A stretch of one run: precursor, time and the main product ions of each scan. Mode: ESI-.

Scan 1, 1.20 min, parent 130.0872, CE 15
  peak_mz  Relative
-------------------
 130.0843       999

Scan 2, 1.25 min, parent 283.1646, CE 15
  peak_mz  Relative
-------------------
  56.9736        96
 108.0189       469
 108.8560        88
 124.0059       115
 130.0862       465
 131.8960       177
 132.9034       208
 137.8750       231
 149.9080       223
 151.0247       999
 165.1748       150
 166.0165       100
 176.8690       204
 201.0678       127
 201.7803       169
 206.1496       146
 254.7371       192
 280.9955       108

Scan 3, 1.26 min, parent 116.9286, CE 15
  peak_mz  Relative
-------------------
  71.6679       500
  96.1410       592
 101.1082       999
 116.9280       761
 116.9324       405

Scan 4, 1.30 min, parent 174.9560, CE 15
  peak_mz  Relative
-------------------
 146.9596       999

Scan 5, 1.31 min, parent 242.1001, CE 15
  peak_mz  Relative
-------------------
 107.0493       454
 132.9037       221
 145.8935       260
 147.8917       493
 152.0368       454
 155.0029       255
 198.9561       234
 203.8293       363
 207.8607       999

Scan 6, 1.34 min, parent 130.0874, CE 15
  peak_mz  Relative
-------------------
  99.7433       999

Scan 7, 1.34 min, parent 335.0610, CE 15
  peak_mz  Relative
-------------------
 102.9495       197
 108.0195        76
 124.0120       108
 130.0868       139
 135.0305       689
 135.0376        95
 175.9610        84
 181.0165        68
 183.0105       105
 225.8709       268
 226.2080        95
 233.8345        71
 243.8789       410
 245.8931        95
 267.0735       999
 269.0789        97
 298.8818       105
 310.7192        95

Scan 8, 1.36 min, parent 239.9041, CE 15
  peak_mz  Relative
-------------------
  79.8780       272
 103.0419       327
 136.9371       418
 148.8990       581
 148.9193       291
 149.9128       291
 150.9078       272
 151.8974       291
 159.8961       272
 161.8947       781
 222.8607       999
 222.9857       254
 224.8587       309

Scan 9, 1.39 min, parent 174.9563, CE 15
  peak_mz  Relative
-------------------
  84.9594       833
 102.9700       999
 146.9637       874
 159.8922       708

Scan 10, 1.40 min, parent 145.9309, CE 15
  peak_mz  Relative
-------------------
 103.5928       468
 131.7294       999

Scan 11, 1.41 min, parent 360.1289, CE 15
  peak_mz  Relative
-------------------
 130.0872       999
 131.0857        88
 131.0920        91
 142.0497        70
 148.1924        54
 159.9839       106
 170.1233        54
 172.0959        52
 178.9326        99
 181.8901        86
 182.8597       112
 186.9320        73
 202.0144        67
 206.0820       122
 224.0905       413
 227.8347        49
 270.7023        47
 294.0280       112

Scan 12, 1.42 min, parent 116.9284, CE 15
  peak_mz  Relative
-------------------
  53.2578       999

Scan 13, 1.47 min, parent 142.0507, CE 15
  peak_mz  Relative
-------------------
  74.4819       999

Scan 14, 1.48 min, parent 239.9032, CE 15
  peak_mz  Relative
-------------------
  86.9767       830
 130.9658       623
 131.8969       260
 132.9048       415
 134.1508       221
 134.9101       246
 148.8986       195
 162.8943       999
 164.8917       324
 221.8615       260
 222.9903       311

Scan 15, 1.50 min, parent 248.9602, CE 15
  peak_mz  Relative
-------------------
 112.9851       593
 140.8714       494
 144.9070       468
 147.8896       999
 166.8652       562
 188.9312       593

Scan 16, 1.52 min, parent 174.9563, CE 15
  peak_mz  Relative
-------------------
  66.0095       999
  66.8826       546
  86.9771       549
 118.0749       549
 118.9655       599
 125.0732       575
 130.9668       425
 162.9823       524

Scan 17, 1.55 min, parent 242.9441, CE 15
  peak_mz  Relative
-------------------
  54.9398       999
  86.9751       171
 107.0482       181
 118.9673       225
 130.9659       285
 148.9011       190
 156.9320       162
 162.8921       257
 174.9507       147
 174.9547       477
 176.9772       209
 187.0055       143
 199.9373       228
 207.8602       200
 208.8674       504
 209.8697       228
 210.8685       200
 226.1517       238

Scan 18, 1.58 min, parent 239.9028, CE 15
  peak_mz  Relative
-------------------
  73.9584       166
  85.1155       131
 130.0257       394
 130.9659       570
 132.9051       657
 149.9086       140
 150.9162       999
 151.8958       561
 162.8909       368
 189.7914       166
 203.8692       131
 206.8749       245
 221.8654       140
 222.8643       166
 223.0065       193
 224.8578       166
 224.8679       228

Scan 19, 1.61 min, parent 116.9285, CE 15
  peak_mz  Relative
-------------------
  71.9593       999
  76.2754       816
 116.9276       387

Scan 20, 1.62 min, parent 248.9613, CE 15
  peak_mz  Relative
-------------------
 134.0448       378
 135.0309       999
 135.9148       432
 136.9291       594
 180.9221       594
 183.8659       432

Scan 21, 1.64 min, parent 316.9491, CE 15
  peak_mz  Relative
-------------------
  75.0249       339
  78.9577       268
 116.0712       410
 119.9660       500
 126.9331       250
 161.0818       767
 168.0297       303
 200.8583       285
 208.8689       303
 221.8407       303
 226.8792       999
 228.8905       250
 272.8825       375
 273.8827       392

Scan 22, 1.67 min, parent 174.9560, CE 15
  peak_mz  Relative
-------------------
  61.8945       447
  86.9720       430
  88.9831       886
 102.9719       725
 118.9675       618
 130.9639       300
 130.9674       999
 134.9877       457
 146.9594       376

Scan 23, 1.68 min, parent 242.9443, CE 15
  peak_mz  Relative
-------------------
  58.9806       414
 133.9059       804
 146.9607       999
 154.0281       439
 170.0432       585
 174.9567       926
 195.8883       366
 200.9868       658
 208.8669       926
 209.8672       390
 227.8651       463

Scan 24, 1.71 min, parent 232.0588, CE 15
  peak_mz  Relative
-------------------
 100.9786        97
 101.1361        97
 101.9408       107
 103.0545        97
 138.0416       170
 141.8447        87
 142.9655        92
 145.9141        92
 147.0453       708
 148.0496       252
 164.0715       999
 164.2090       262
 165.0740       126
 165.8755       112
 171.9492       150
 178.9051       175
 179.0539        87
 210.7924       242

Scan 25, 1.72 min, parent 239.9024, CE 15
  peak_mz  Relative
-------------------
  76.9692       242
  86.9758       260
 125.0481       260
 132.8995       169
 132.9042       999
 133.9023       260
 148.8992       744
 149.9071       554
 150.9133       311
 151.9207       415
 162.8937       260
 174.9539       709
 194.9745       294
 207.8602       380
 222.8611       778
 223.1392       432
 224.8838       346

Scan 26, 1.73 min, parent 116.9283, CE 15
  peak_mz  Relative
-------------------
  99.9267       999

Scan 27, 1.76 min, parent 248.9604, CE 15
  peak_mz  Relative
-------------------
 103.0558       584
 108.0216       370
 117.0554       490
 117.9276       415
 135.0311       999
 135.0422       358
 136.9215       396
 147.0318       547
 159.9807       264

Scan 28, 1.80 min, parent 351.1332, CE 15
  peak_mz  Relative
-------------------
  72.0084       432
 100.0393       333
 110.0602       433
 136.9317       716
 140.0550       316
 147.0428       999
 149.9065       366
 164.0672       382
 165.0742       666
 182.0468       533
 195.9129       366
 218.8764       366
 218.9801       849
 235.9980       716
 240.0860       350
 245.1007       366
 278.1250       400
 283.2667       483

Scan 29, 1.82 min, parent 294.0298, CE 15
  peak_mz  Relative
-------------------
  97.0651       301
 108.0341       254
 121.0392       238
 134.0460       983
 147.0443       999
 164.8941       428
 179.0365       332
 182.1041       476
 216.0954       270
 221.8415       333
 264.0828       301
 294.0297       254

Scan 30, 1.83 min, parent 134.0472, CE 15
  peak_mz  Relative
-------------------
 106.0287       749
 107.0355       999

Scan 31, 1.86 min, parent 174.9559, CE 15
  peak_mz  Relative
-------------------
  86.9773       890
  92.1118       434
 130.9671       999
 146.9607       456

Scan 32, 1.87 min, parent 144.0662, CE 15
  peak_mz  Relative
-------------------
 133.6094       999

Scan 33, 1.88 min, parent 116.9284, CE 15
  peak_mz  Relative
-------------------
  99.9255       999
 100.0448       200
 116.9254       362

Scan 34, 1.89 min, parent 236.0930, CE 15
  peak_mz  Relative
-------------------
 101.9407       338
 108.0977       206
 138.0165       294
 143.8885       441
 146.9055       279
 146.9353       382
 148.8991       292
 150.0584       323
 160.8932       411
 167.0344       999
 177.1719       235
 192.0368       250
 221.8609       250

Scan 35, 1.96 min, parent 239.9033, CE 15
  peak_mz  Relative
-------------------
  60.8932       568
 100.9461       333
 118.9639       173
 119.0487       407
 132.9070       407
 138.8910       271
 147.9034       395
 149.9059       185
 150.9117       257
 150.9182       999
 173.0627       481
 222.8629       185

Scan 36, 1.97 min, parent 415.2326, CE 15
  peak_mz  Relative
-------------------
  85.0277       347
 102.9521       326
 124.0131       404
 163.9342       387
 165.9067       367
 169.0358       568
 170.8712       428
 190.0206       469
 199.1968       612
 214.9087       367
 215.0962       367
 231.0574       367
 264.0890       999
 286.8455       571
 305.8636       734
 353.2309       550
 388.0403       387
 396.8189       367

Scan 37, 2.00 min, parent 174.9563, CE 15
  peak_mz  Relative
-------------------
 133.3720       879
 140.9935       999

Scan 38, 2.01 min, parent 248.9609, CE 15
  peak_mz  Relative
-------------------
  74.0242       291
  85.9657       158
 135.0430       233
 140.9125       233
 163.0427       441
 181.0525       999
 192.0428       191
 200.2233       558
 221.1501       225

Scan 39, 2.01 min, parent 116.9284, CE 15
  peak_mz  Relative
-------------------
  99.9231       333
  99.9261       999
 116.9304       324

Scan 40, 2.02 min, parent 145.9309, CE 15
  peak_mz  Relative
-------------------
  68.5125       999
  74.8708       768
  77.5045       715
  81.6530       576
 118.9680       768

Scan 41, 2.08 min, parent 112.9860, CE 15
  peak_mz  Relative
-------------------
  91.7038       486
  99.9238       999

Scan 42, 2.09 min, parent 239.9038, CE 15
  peak_mz  Relative
-------------------
  79.9579       437
  85.9355       333
 118.9637       687
 124.0082       520
 130.9650       395
 145.9137       312
 148.9014       395
 149.9080       333
 150.0887       354
 151.9942       437
 154.9484       562
 174.9482       333
 179.1161       312
 199.0392       958
 205.8269       333
 221.8619       395
 222.8615       999
 224.8593       624

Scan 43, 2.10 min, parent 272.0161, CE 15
  peak_mz  Relative
-------------------
 111.0384        64
 122.0251       332
 125.0964        84
 126.0999        68
 135.0463        60
 136.0415       315
 137.0474       371
 154.9484       148
 158.0225       100
 160.0401       279
 183.9705        80
 204.0274       999
 210.1133        76
 210.8831        56
 216.1273        64
 228.8691       120

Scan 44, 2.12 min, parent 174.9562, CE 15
  peak_mz  Relative
-------------------
  53.9093       880
  70.0409       363
  70.0946       341
  86.9747       431
  90.9978       409
 103.0155       386
 103.9767       454
 106.0495       500
 118.9675       999
 130.9648       318
 146.9635       702
 155.8710       318
 169.9283       341

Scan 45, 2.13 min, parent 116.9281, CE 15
  peak_mz  Relative
-------------------
  99.9263       999
 101.9241       239
 113.0548       211
 116.9251       211

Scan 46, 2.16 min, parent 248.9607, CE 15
  peak_mz  Relative
-------------------
  96.9577       999
 112.9856       443
 122.0257       443
 132.9062       350
 136.9207       583
 138.0534       420
 181.0465       957

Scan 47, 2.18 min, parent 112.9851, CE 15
  peak_mz  Relative
-------------------
  50.9405       500
  63.0506       535
  73.9922       410
  93.8667       268
  97.9323       339
  99.9251       999
 100.9297       357

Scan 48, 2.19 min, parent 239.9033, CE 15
  peak_mz  Relative
-------------------
  76.9677       198
  77.0374       377
  92.0726       151
 131.8934       151
 135.9026       179
 140.0073       217
 148.8966       481
 150.9141       417
 152.8871       207
 155.9870       283
 162.8944       999
 172.0993       320
 185.0408       160
 196.0410       254
 204.8362       160
 207.8596       349
 221.8592       151
 222.8600       273

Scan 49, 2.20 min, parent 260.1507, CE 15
  peak_mz  Relative
-------------------
  86.9749       301
 103.9496       349
 104.9313       266
 113.0369       491
 119.0461       460
 132.0449       238
 147.8925       460
 151.9021       315
 151.9225       270
 158.1281       285
 159.8937       333
 169.9939       349
 176.8582       476
 208.8612       682
 225.8714       999
 226.8713       270
 227.8538       333
 243.8774       428

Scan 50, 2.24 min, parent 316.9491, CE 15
  peak_mz  Relative
-------------------
  84.9603       212
 112.9846       999
 116.9281       168
 127.0487       150
 136.9249       274
 168.0452       257
 183.9156       186
 189.9764       310
 206.0827       195
 209.8774       204
 210.9957       220
 211.8731       221
 226.8716       363
 228.8936       274
 248.1128       150
 275.1577       133
 299.8093       204

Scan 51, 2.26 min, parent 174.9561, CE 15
  peak_mz  Relative
-------------------
  53.0619       230
  63.9562       264
  66.9184       416
  67.9051       999
  68.9300       236
  72.9506       208
  84.8824       222
  86.0128       569
  86.9747       264
 112.0046       361
 112.9832       361
 117.8669       236
 130.9637       333
 141.8175       513
 153.0683       458
 155.8031       333
 159.9330       902
 172.9949       458

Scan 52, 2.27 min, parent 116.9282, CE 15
  peak_mz  Relative
-------------------
  99.9261       999
 100.9280       368
 101.1359       263

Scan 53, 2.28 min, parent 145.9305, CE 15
  peak_mz  Relative
-------------------
  88.6909       999

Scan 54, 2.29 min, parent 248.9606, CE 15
  peak_mz  Relative
-------------------
  78.9592       405
  96.9618       594
 107.9099       756
 123.0312       648
 162.1298       999
 168.0243       459
 176.9282       837

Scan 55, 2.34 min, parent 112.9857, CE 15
  peak_mz  Relative
-------------------
  56.0725       633
  66.5554       999
  96.8177       633

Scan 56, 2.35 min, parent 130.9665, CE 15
  peak_mz  Relative
-------------------
  92.0254       761
 104.2829       999
 112.9865       733

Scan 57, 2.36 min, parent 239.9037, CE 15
  peak_mz  Relative
-------------------
 102.9728       383
 130.0839       319
 136.9332       298
 148.8972       999
 150.9170       361
 151.9102       638
 159.8933       425
 164.8969       319
 176.0336       574
 196.9199       425
 198.0665       319
 207.8630       723
 221.8576       298
 222.8600       659
 223.0069       425

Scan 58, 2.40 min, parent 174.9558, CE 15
  peak_mz  Relative
-------------------
  79.0994       603
  83.9741       479
  86.9750       395
  95.0955       312
 118.9504       621
 122.0360       312
 125.8613       333
 130.9659       999
 143.9220       375
 146.9604       874
 173.1445       645

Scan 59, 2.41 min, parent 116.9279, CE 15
  peak_mz  Relative
-------------------
  52.9384       270
  65.0654       104
  99.9263       999
 100.9326       208

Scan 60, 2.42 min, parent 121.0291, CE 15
  peak_mz  Relative
-------------------
  61.8106       258
  65.5676       168
  92.0255       752
  99.3962       427
 121.0286       999

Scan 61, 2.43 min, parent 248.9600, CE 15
  peak_mz  Relative
-------------------
 112.9843       485
 121.0290       683
 169.2057       913
 180.9161       999
 181.0579       714
 181.1220       856
 185.0824       571

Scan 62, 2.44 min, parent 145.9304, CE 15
  peak_mz  Relative
-------------------
  58.8800       500
 100.9338       999
 112.9857       444

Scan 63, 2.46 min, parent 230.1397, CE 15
  peak_mz  Relative
-------------------
  96.9661        96
 111.9654        63
 118.0687        67
 125.0948       346
 128.9967       117
 154.0567       113
 155.9167        71
 156.1381        58
 165.9005        63
 166.8633        71
 168.8573        71
 184.8779       138
 185.0444       100
 187.8879        67
 228.1284       100
 230.1396       999

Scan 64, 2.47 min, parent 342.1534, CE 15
  peak_mz  Relative
-------------------
 123.0831        88
 124.0833        76
 125.0967       999
 147.0802       136
 162.9571        80
 174.8022        92
 191.0709       436
 200.1017        76
 222.0410       120
 223.0508        96
 232.0720       192
 243.1099        80
 255.1587       224
 274.1660       332
 275.1728       116
 296.1357       128
 324.7967       108
 325.1166       104

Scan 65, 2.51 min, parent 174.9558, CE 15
  peak_mz  Relative
-------------------
  51.9261       347
  74.9750       530
  84.9963       387
 107.0825       510
 114.0058       999
 115.9717       571
 120.9377       387
 126.1324       408
 130.8329       387
 130.9606       510
 135.0451       404
 135.8765       408
 138.9318       550
 146.1739       428
 160.2087       326
 171.9268       548

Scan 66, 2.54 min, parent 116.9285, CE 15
  peak_mz  Relative
-------------------
  67.9868       845
  99.9243       799
 100.9258       999
 101.9275       384

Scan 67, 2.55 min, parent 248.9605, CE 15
  peak_mz  Relative
-------------------
 173.0026       839
 186.8752       999
 209.0554       839

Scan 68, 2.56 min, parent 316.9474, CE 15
  peak_mz  Relative
-------------------
 112.0137       340
 116.9277       198
 124.0079       615
 156.0468       198
 160.0789       274
 161.8318       318
 180.9105       285
 182.0000       230
 211.8664       209
 215.2016       274
 226.8769       450
 227.8744       307
 228.1616       384
 228.8923       999
 256.8520       472
 271.8720       252
 279.1165       220
 280.7943       307

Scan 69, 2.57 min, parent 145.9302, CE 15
  peak_mz  Relative
-------------------
  55.1173       999
  92.8018       636

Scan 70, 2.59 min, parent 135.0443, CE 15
  peak_mz  Relative
-------------------
  53.9237       791
  91.0339       863
 129.9155       681
 132.1409       999
 135.0439       636

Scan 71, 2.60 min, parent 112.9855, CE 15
  peak_mz  Relative
-------------------
  54.8003       457
  79.4224       427
  99.9230       999

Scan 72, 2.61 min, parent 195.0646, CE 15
  peak_mz  Relative
-------------------
 127.0756       999
 128.0811       550
 131.8932       558
 131.8981       210
 142.9817       165
 149.9101       407
 195.0637       462

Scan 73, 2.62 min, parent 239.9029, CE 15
  peak_mz  Relative
-------------------
 111.0828       250
 127.0747       258
 128.0798       272
 131.0910       302
 131.9067       460
 132.9056       999
 149.9064       526
 150.9137       644
 152.9085       276
 162.8914       223
 172.0990       355
 174.9578       276
 194.0708       342
 195.0648       276
 205.8637       421

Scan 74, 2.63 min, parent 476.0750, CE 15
  peak_mz  Relative
-------------------
  78.9577       240
  96.9701        95
 150.0082        88
 204.8735        43
 207.0110        58
 231.1053        56
 235.8804        53
 252.0642       119
 323.1032       321
 324.1032        52
 337.4092       113
 347.7739        40
 355.0730       999
 356.0748        49
 388.0521       160
 413.8829        53
 431.9902        53
 476.0760       405

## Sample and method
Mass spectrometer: Waters SYNAPT G2-S
